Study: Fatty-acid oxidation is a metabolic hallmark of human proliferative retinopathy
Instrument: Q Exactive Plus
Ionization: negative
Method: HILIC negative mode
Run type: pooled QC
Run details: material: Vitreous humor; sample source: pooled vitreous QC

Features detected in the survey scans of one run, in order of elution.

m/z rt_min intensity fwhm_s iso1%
172.952 12.41 3.3e5 2 -
120.022 12.44 3.5e5 5 -
550.769 12.44 2.5e5 127 -
172.952 12.47 4.1e5 1 -
75.009 12.48 1.9e5 1 -
155.947 12.48 9.0e5 19 -
95.980 12.48 6.0e5 17 -
89.025 12.49 1.0e6 2 -
295.888 12.49 1.6e5 33 -
76.970 12.50 1.8e6 2 -
172.950 12.50 4.1e5 8 -
89.024 12.51 1.1e6 3 -
105.019 12.51 7.0e5 7 -
448.847 12.51 3.1e5 152 -
173.009 12.52 1.8e6 37 -
208.935 12.52 4.7e5 195 -
127.001 12.52 2.2e5 70 -
105.019 12.55 6.4e5 1 -
172.950 12.55 4.4e5 7 -
89.024 12.56 1.0e6 1 -
89.024 12.58 1.1e6 3 -
136.991 12.58 4.1e5 12 -
120.022 12.58 3.0e5 2 -
120.022 12.62 3.7e5 3 -
76.970 12.64 2.0e6 2 -
89.025 12.64 1.1e6 2 -
120.022 12.65 3.6e5 2 -
209.543 12.66 4.8e5 16 20
119.017 12.66 3.2e5 34 -
76.970 12.66 1.8e6 3 -
89.024 12.66 1.2e6 4 -
420.093 12.66 7.4e5 16 -
372.866 12.66 6.4e5 159 -
172.951 12.66 4.5e5 9 -
274.880 12.66 1.8e5 23 -
187.046 12.67 1.2e6 15 -
165.051 12.68 7.2e5 15 27
209.041 12.69 1.8e6 15 -
105.019 12.69 7.3e5 6 -
432.833 12.69 2.3e5 146 -
121.030 12.70 4.1e5 58 -
187.548 12.70 2.9e5 13 16
120.022 12.71 3.4e5 7 -
95.980 12.72 5.0e5 4 -
89.024 12.74 1.1e6 3 -
172.951 12.76 4.3e5 7 -
105.019 12.76 5.8e5 3 -
136.991 12.76 4.1e5 7 -
172.951 12.78 3.9e5 7 -
76.970 12.81 1.8e6 4 -
105.019 12.82 6.3e5 3 -
431.836 12.83 3.2e5 151 -
95.980 12.84 5.4e5 6 -
76.970 12.85 1.8e6 4 -
120.022 12.85 7.5e5 1 -
142.017 12.85 4.4e5 3 -
172.950 12.85 4.1e5 8 -
172.968 12.86 1.9e5 8 -
105.019 12.86 5.6e5 3 -
120.022 12.86 1.2e6 1 -
412.825 12.87 2.6e5 140 -
105.019 12.92 5.4e5 2 -
155.947 12.93 9.5e5 26 -
352.859 12.93 6.7e5 166 -
75.009 12.93 1.7e5 1 -
76.970 12.93 1.8e6 2 -
311.902 12.93 1.4e6 191 -
95.980 12.93 6.1e5 32 -
172.951 12.93 4.2e5 10 -
490.803 12.93 2.8e5 134 -
294.889 12.93 9.9e5 195 -
371.869 12.93 9.5e5 167 -
172.951 12.93 4.4e5 7 -
136.991 12.94 4.4e5 25 -
76.970 12.97 1.7e6 2 -
121.030 13.00 3.1e5 2 -
285.040 13.00 1.7e5 9 -
75.009 13.01 2.3e5 1 -
120.017 13.02 2.2e5 3 -
121.030 13.03 3.3e5 1 -
172.951 13.04 3.4e5 8 -
120.017 13.04 2.3e5 6 -
76.970 13.05 1.6e6 2 -
89.024 13.05 1.1e6 1 -
76.970 13.07 1.7e6 1 -
121.030 13.07 3.6e5 3 -
89.024 13.07 1.2e6 3 -
142.020 13.08 2.4e5 2 -
172.950 13.10 4.3e5 11 -
76.970 13.11 1.6e6 1 -
89.024 13.11 1.1e6 2 -
121.030 13.13 3.4e5 4 -
76.970 13.13 1.9e6 2 -
172.952 13.15 5.4e5 3 -
120.523 13.15 1.1e6 3 -
89.024 13.15 1.1e6 2 -
119.017 13.16 3.2e5 24 -
76.970 13.17 1.8e6 4 -
172.952 13.17 2.9e5 1 -
89.024 13.21 1.1e6 5 -
165.051 13.21 2.8e5 13 -
172.951 13.21 4.0e5 2 -
173.009 13.22 1.5e6 17 -
76.970 13.22 1.7e6 2 -
105.019 13.24 5.7e5 22 -
76.970 13.25 1.9e6 2 -
172.967 13.25 4.1e5 1 -
76.970 13.27 1.8e6 2 -
172.950 13.27 4.5e5 7 -
136.991 13.28 4.1e5 20 -
89.024 13.29 1.1e6 6 -
76.970 13.30 1.7e6 1 1
420.093 13.30 2.4e5 16 -
172.951 13.34 4.1e5 13 -
172.952 13.34 4.0e5 1 -
172.952 13.36 4.3e5 3 -
173.009 13.38 1.4e6 3 -
120.022 13.39 1.3e6 3 -
76.970 13.43 1.9e6 3 -
120.022 13.43 1.3e6 3 -
105.019 13.45 5.9e5 3 -
172.950 13.45 4.2e5 3 -
76.970 13.46 1.9e6 2 -
172.951 13.46 4.2e5 6 -
173.009 13.46 1.4e6 9 -
88.988 13.47 2.0e5 38 -
89.024 13.48 1.1e6 3 -
172.951 13.52 4.1e5 7 -
105.019 13.53 5.4e5 8 -
89.024 13.53 1.1e6 5 -
76.970 13.56 1.7e6 2 -
172.952 13.58 3.8e5 2 -
173.009 13.59 1.2e6 5 -
76.970 13.60 1.7e6 2 -
391.909 13.60 1.6e5 28 -
331.998 13.61 1.9e5 54 -
155.947 13.62 8.6e5 21 -
76.970 13.62 1.9e6 2 -
89.024 13.62 1.2e6 4 -
172.951 13.62 4.5e5 10 -
105.019 13.64 5.0e5 1 -
76.970 13.65 1.7e6 3 -
95.980 13.65 5.8e5 17 -
105.019 13.66 5.5e5 2 -
172.951 13.66 3.7e5 6 -
89.024 13.68 1.1e6 2 -
89.024 13.71 1.2e6 2 -
172.951 13.71 4.2e5 5 -
76.970 13.71 1.9e6 2 -
364.563 13.72 3.7e5 45 46
95.980 13.74 6.1e5 2 -
172.951 13.75 4.8e5 6 -
120.022 13.77 6.3e5 2 -
88.988 13.78 2.0e5 19 -
141.017 13.78 1.8e6 6 -
120.022 13.79 6.3e5 5 -
136.991 13.79 4.4e5 10 -
95.980 13.81 7.1e5 4 -
105.019 13.82 7.1e5 10 -
115.004 13.82 1.9e5 16 -
156.999 13.82 2.1e5 47 -
121.030 13.83 4.5e5 45 -
105.019 13.85 7.4e5 2 -
89.024 13.85 1.3e6 6 -
242.706 13.86 2.4e5 10 -
212.085 13.88 1.9e5 29 -
140.986 13.88 2.8e5 118 -
89.024 13.89 1.3e6 3 8
119.017 13.89 6.5e5 13 -
136.991 13.89 4.7e5 8 -
141.017 13.89 1.8e6 4 -
233.978 13.89 3.7e5 114 -
108.996 13.91 4.6e5 5 -
133.014 13.91 1.9e5 75 -
105.019 13.91 9.0e5 5 -
372.564 13.92 1.7e5 2 -
156.002 13.93 3.0e5 124 -
212.086 13.93 2.0e5 12 -
155.947 13.93 1.1e6 18 -
172.951 13.94 4.6e5 11 -
409.592 13.94 1.9e5 7 -
175.035 13.94 1.7e5 7 -
116.929 13.95 3.8e5 61 -
108.996 13.98 5.5e5 1 -
218.964 13.99 4.2e5 273 -
178.051 13.99 1.7e5 15 -
105.019 13.99 1.0e6 3 -
136.991 13.99 5.5e5 23 -
213.074 13.99 1.8e5 3 -
115.004 14.00 1.7e5 9 -
172.951 14.01 5.3e5 8 -
175.035 14.01 2.0e5 6 -
212.067 14.01 1.7e5 4 -
95.980 14.02 7.2e5 7 -
108.996 14.02 6.7e5 3 -
136.936 14.02 1.9e5 1 -
174.962 14.03 1.1e6 302 -
105.019 14.03 1.1e6 3 -
212.086 14.03 2.5e5 6 -
142.999 14.03 2.0e5 60 -
108.996 14.04 7.1e5 1 -
175.036 14.04 2.2e5 7 -
234.976 14.07 2.7e5 295 -
105.019 14.08 1.1e6 2 -
95.980 14.08 7.4e5 5 -
108.996 14.08 8.1e5 3 -
175.955 14.09 3.0e5 104 -
172.951 14.09 4.8e5 6 -
96.978 14.09 4.5e5 277 -
77.970 14.09 1.8e5 25 -
141.017 14.10 1.9e6 2 7
468.287 14.10 5.6e5 47 -
105.019 14.11 1.1e6 4 -
174.013 14.11 2.1e5 44 16
451.308 14.11 1.9e5 33 -
108.996 14.11 9.3e5 2 -
119.017 14.11 7.8e5 12 -
408.284 14.11 2.4e5 29 -
212.065 14.15 2.5e5 18 -
108.996 14.16 1.1e6 2 -
136.936 14.16 1.7e5 4 -
494.302 14.17 4.3e5 68 -
449.292 14.17 2.5e5 42 32
141.017 14.17 1.8e6 4 -
497.313 14.17 4.0e5 42 -
156.002 14.17 2.8e5 13 -
212.085 14.17 2.5e5 17 -
108.996 14.17 1.2e6 2 -
485.313 14.17 9.3e5 35 -
212.065 14.17 2.2e5 3 -
77.970 14.18 1.8e5 14 -
105.019 14.19 1.0e6 3 -
172.952 14.19 5.2e5 4 -
89.024 14.20 1.9e6 5 -
141.017 14.20 1.8e6 2 -
172.951 14.20 5.0e5 11 -
486.316 14.20 2.0e5 31 -
140.986 14.21 2.3e5 33 -
174.059 14.21 1.7e5 28 -
89.024 14.22 2.0e6 1 -
95.980 14.22 7.4e5 22 -
108.996 14.23 1.4e6 5 -
175.035 14.23 2.6e5 11 -
627.360 14.23 1.8e5 16 -
257.070 14.23 4.5e5 90 -
310.036 14.23 3.9e5 38 -
407.281 14.24 1.2e6 43 -
132.996 14.24 3.4e5 56 -
390.255 14.24 2.9e5 38 -
434.300 14.24 2.7e5 32 -
635.360 14.24 2.3e5 40 -
369.105 14.24 1.7e5 43 -
425.292 14.24 4.3e5 43 -
214.969 14.24 2.8e5 316 -
105.019 14.25 1.2e6 6 -
119.017 14.25 1.1e6 42 -
401.079 14.25 2.0e5 23 -
117.001 14.25 1.8e5 58 -
172.951 14.25 4.5e5 5 -
315.255 14.25 3.8e5 11 28
492.286 14.26 3.1e5 28 -
493.318 14.26 2.8e5 38 -
96.976 14.26 3.4e5 56 -
212.085 14.26 2.5e5 9 -
133.014 14.27 1.6e5 22 -
364.239 14.27 2.8e5 32 -
108.996 14.28 1.3e6 2 -
512.331 14.28 6.0e5 47 -
172.950 14.29 4.4e5 4 -
175.036 14.29 2.8e5 8 -
215.074 14.29 2.4e5 52 -
525.344 14.29 1.7e5 19 -
105.019 14.30 1.1e6 1 -
307.098 14.30 8.0e5 14 25
213.074 14.30 2.0e5 3 -
365.223 14.31 2.4e5 30 -
105.019 14.31 1.2e6 4 6
194.979 14.31 2.0e5 59 -
554.372 14.31 2.9e5 36 -
108.996 14.33 1.5e6 5 -
205.160 14.33 2.2e5 5 -
471.298 14.33 2.1e5 33 -
141.017 14.34 2.0e6 6 -
136.991 14.34 3.9e5 32 -
172.951 14.36 3.9e5 3 -
212.067 14.37 1.9e5 2 -
691.388 14.37 2.3e5 44 -
105.019 14.38 1.3e6 2 -
196.995 14.38 1.1e6 78 -
433.297 14.38 1.1e6 48 -
599.382 14.38 2.7e5 34 -
156.002 14.38 2.3e5 20 -
172.950 14.38 4.8e5 8 -
233.155 14.38 3.4e5 5 21
175.035 14.38 3.2e5 8 -
136.936 14.38 1.7e5 2 -
141.011 14.38 2.1e5 7 -
121.030 14.40 6.1e5 32 -
537.344 14.40 3.8e5 53 -
172.952 14.40 4.5e5 2 -
212.086 14.40 2.8e5 12 -
90.986 14.41 1.8e5 28 -
235.954 14.41 3.2e5 73 -
286.105 14.41 2.8e5 73 -
271.031 14.41 2.5e5 71 -
416.271 14.42 2.1e5 35 -
467.302 14.43 2.3e5 31 -
435.276 14.43 1.6e5 33 -
175.036 14.44 2.9e5 11 -
212.065 14.44 2.3e5 24 -
250.145 14.45 1.7e5 9 -
514.303 14.45 2.1e5 40 -
108.996 14.45 1.2e6 2 -
172.951 14.47 4.1e5 6 -
105.019 14.48 1.2e6 1 -
272.090 14.49 2.2e5 53 -
105.019 14.49 1.1e6 2 -
281.249 14.49 1.6e5 22 -
108.996 14.51 9.8e5 2 -
175.035 14.51 2.8e5 6 -
309.175 14.51 1.9e5 5 -
105.019 14.53 1.2e6 1 5
172.952 14.53 4.0e5 1 -
212.086 14.53 2.0e5 13 -
212.067 14.53 1.8e5 5 -
76.970 14.53 1.7e6 4 -
105.019 14.54 1.1e6 3 5
345.068 14.56 1.9e5 39 -
297.153 14.56 1.7e5 5 -
105.019 14.57 1.2e6 1 -
108.996 14.57 1.1e6 5 -
337.206 14.58 4.2e5 4 22
265.148 14.59 1.0e6 5 14
172.952 14.59 4.2e5 2 -
172.951 14.59 3.8e5 8 -
105.019 14.59 1.1e6 2 -
311.169 14.60 5.1e5 8 21
175.036 14.61 2.7e5 7 -
199.171 14.63 2.6e5 13 -
325.185 14.64 6.5e5 7 21
175.035 14.64 2.8e5 4 -
339.200 14.67 6.4e5 6 23
291.200 14.67 5.0e5 13 -
277.185 14.67 2.1e5 10 -
108.996 14.67 8.6e5 2 -
121.030 14.68 6.4e5 7 -
293.180 14.68 7.6e5 5 17
127.001 14.69 2.8e5 73 -
76.970 14.69 1.4e6 2 -
108.996 14.69 8.8e5 2 -
172.951 14.69 3.4e5 7 -
352.038 14.70 4.3e5 71 -
305.216 14.70 1.2e6 17 -
307.195 14.71 5.1e5 5 17
105.019 14.72 1.0e6 4 -
306.219 14.72 2.2e5 14 -
319.232 14.73 3.1e5 12 -
227.202 14.74 9.6e5 7 16
274.060 14.74 5.5e5 75 -
172.950 14.74 3.2e5 3 -
253.217 14.74 1.9e5 7 16
175.035 14.75 2.5e5 7 -
76.970 14.76 1.1e6 2 -
250.145 14.77 4.0e5 5 16
366.054 14.77 2.9e5 54 -
105.019 14.77 1.1e6 1 -
172.951 14.77 3.3e5 4 -
108.996 14.78 7.6e5 4 -
313.042 14.78 4.4e5 75 -
138.020 14.78 3.1e5 49 -
172.951 14.79 3.5e5 10 -
105.019 14.79 1.0e6 2 -
172.951 14.79 3.4e5 6 -
175.036 14.79 2.9e5 7 -
121.030 14.81 6.4e5 3 -
105.019 14.82 9.6e5 1 -
241.217 14.82 2.1e5 10 13
281.249 14.83 3.0e5 8 -
105.019 14.84 9.9e5 11 -
76.970 14.87 7.4e5 3 -
138.020 14.87 2.8e5 18 -
121.030 14.87 6.4e5 4 -
155.002 14.90 1.6e6 7 -
119.017 14.93 5.5e5 11 -
76.970 14.95 5.4e5 6 -
175.036 14.96 2.3e5 7 -
173.009 14.98 1.3e6 22 -
283.265 14.98 1.1e6 13 21
90.028 14.98 2.0e5 18 -
172.951 14.99 3.0e5 9 -
175.036 14.99 2.7e5 6 -
249.977 15.00 2.5e5 13 -
103.040 15.01 1.7e5 23 -
121.030 15.01 7.7e5 1 -
156.013 15.02 1.3e6 93 -
115.040 15.02 4.3e5 34 -
105.019 15.04 8.1e5 3 -
76.970 15.04 6.0e5 2 -
108.996 15.04 3.8e5 7 -
129.056 15.05 2.5e5 43 -
